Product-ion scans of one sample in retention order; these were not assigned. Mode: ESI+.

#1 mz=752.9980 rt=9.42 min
strong (>30%): 752.9979
medium (5-30%): 200.9518 216.9205 226.9521 603.3672 603.8748 604.3746 751.4857
weak (<5%): 158.9628 218.9208 342.8678 352.9009 410.8552 420.8821

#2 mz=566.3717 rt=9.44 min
strong (>30%): 566.3710
weak (<5%): 90.9766 158.9634 226.9516 227.2003

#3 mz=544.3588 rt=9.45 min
strong (>30%): 544.3582
weak (<5%): 200.9526 216.9218 226.8769

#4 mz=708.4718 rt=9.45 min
strong (>30%): 708.4703
medium (5-30%): 200.9519 559.3488 559.8479
weak (<5%): 158.9659 174.9506 184.8850 226.9481 307.2626 310.9312 336.9281 368.8902 378.9148 560.3475

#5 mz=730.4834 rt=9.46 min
strong (>30%): 730.4834
medium (5-30%): 158.9638 200.9542 226.9513 252.8725 320.8642 388.8502 497.3517 581.3517
weak (<5%): 184.8873 216.9244 544.8616 581.8537 728.4685

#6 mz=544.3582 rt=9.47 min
strong (>30%): 544.3573
weak (<5%): 200.9502 216.9227 226.8792 227.2006

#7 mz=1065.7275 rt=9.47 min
strong (>30%): 1065.7289
weak (<5%): 226.9508 227.2024 228.2020

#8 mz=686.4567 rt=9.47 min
strong (>30%): 686.4563
medium (5-30%): 158.9631 200.9516 216.9209 226.9516 537.3324 537.8324
weak (<5%): 90.9756 218.9203 321.2363 536.8267 538.3409 664.7502 683.4298

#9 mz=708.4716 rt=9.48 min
strong (>30%): 708.4686
medium (5-30%): 158.9633 200.9517 226.9518 336.9281 497.3367 705.4659 706.4445
weak (<5%): 216.9222 242.8496 310.8367 310.9304 404.9201 559.3477

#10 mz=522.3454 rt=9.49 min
strong (>30%): 522.3444
weak (<5%): 158.9620 184.8922 226.9527 227.1966 252.8779

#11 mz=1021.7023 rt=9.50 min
strong (>30%): 1021.7021
weak (<5%): 226.9508 227.2008

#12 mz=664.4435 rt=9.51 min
strong (>30%): 200.9517 226.9505 664.4445
medium (5-30%): 128.9549 158.9635 190.9237 258.9097 311.2929 326.8953 515.3149
weak (<5%): 394.8816

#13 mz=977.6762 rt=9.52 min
strong (>30%): 977.6754
weak (<5%): 226.9512 227.2003

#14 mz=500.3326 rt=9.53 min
strong (>30%): 90.9758 158.9625 184.8884 226.9501 500.3315
medium (5-30%): 252.8749 320.8618
weak (<5%): 185.8912 226.8801

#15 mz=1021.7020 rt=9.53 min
strong (>30%): 226.9514 1021.7017
medium (5-30%): 158.9623 200.9512 362.9293 582.8847
weak (<5%): 216.9212 404.9152 446.9070 514.8862 614.8282 616.8412 692.7710 978.6836

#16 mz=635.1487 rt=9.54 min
strong (>30%): 158.9630 226.9506 635.1451
medium (5-30%): 90.9759 200.9494 226.8781 283.2609 294.8646 294.9412 311.2920 362.8483 362.9250 500.3393 633.1506

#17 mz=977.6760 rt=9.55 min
strong (>30%): 977.6758
weak (<5%): 226.9514 227.2007

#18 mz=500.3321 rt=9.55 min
strong (>30%): 90.9757 158.9634 184.8883 226.9497 500.3348
medium (5-30%): 250.8892 252.8762
weak (<5%): 320.8604

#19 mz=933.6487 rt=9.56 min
strong (>30%): 933.6496
weak (<5%): 227.2000

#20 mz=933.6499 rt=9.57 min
strong (>30%): 933.6501
weak (<5%): 227.1999

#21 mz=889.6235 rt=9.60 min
strong (>30%): 889.6235
weak (<5%): 227.1998

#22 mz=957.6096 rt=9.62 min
strong (>30%): 889.6223 890.6284
medium (5-30%): 226.9508 891.6282 953.6930 954.6938
weak (<5%): 158.9630

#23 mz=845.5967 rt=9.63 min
strong (>30%): 845.5965

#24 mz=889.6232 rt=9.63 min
strong (>30%): 889.6224
weak (<5%): 158.9630 200.9513 216.9210 226.9510 227.2008 352.9084

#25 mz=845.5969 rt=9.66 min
strong (>30%): 845.5969

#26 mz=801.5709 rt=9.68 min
strong (>30%): 801.5715

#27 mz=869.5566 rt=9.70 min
strong (>30%): 801.5710 802.5742
medium (5-30%): 158.9622 200.9520 226.9508 336.9290 803.5799

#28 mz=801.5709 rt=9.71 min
strong (>30%): 801.5707
weak (<5%): 226.9512

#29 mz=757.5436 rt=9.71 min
strong (>30%): 757.5447

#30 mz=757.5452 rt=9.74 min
strong (>30%): 757.5452

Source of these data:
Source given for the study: Marine Sediment
Acquired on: impact
Run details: material: marine reef sediment; extract: 50% methanol; method: C18 RP-UHPLC, positive mode, Bruker maXis Impact
Project: SEED Sediment Samples Dec 2018
Keywords: Marine Sediment, Reef, Soil
MassIVE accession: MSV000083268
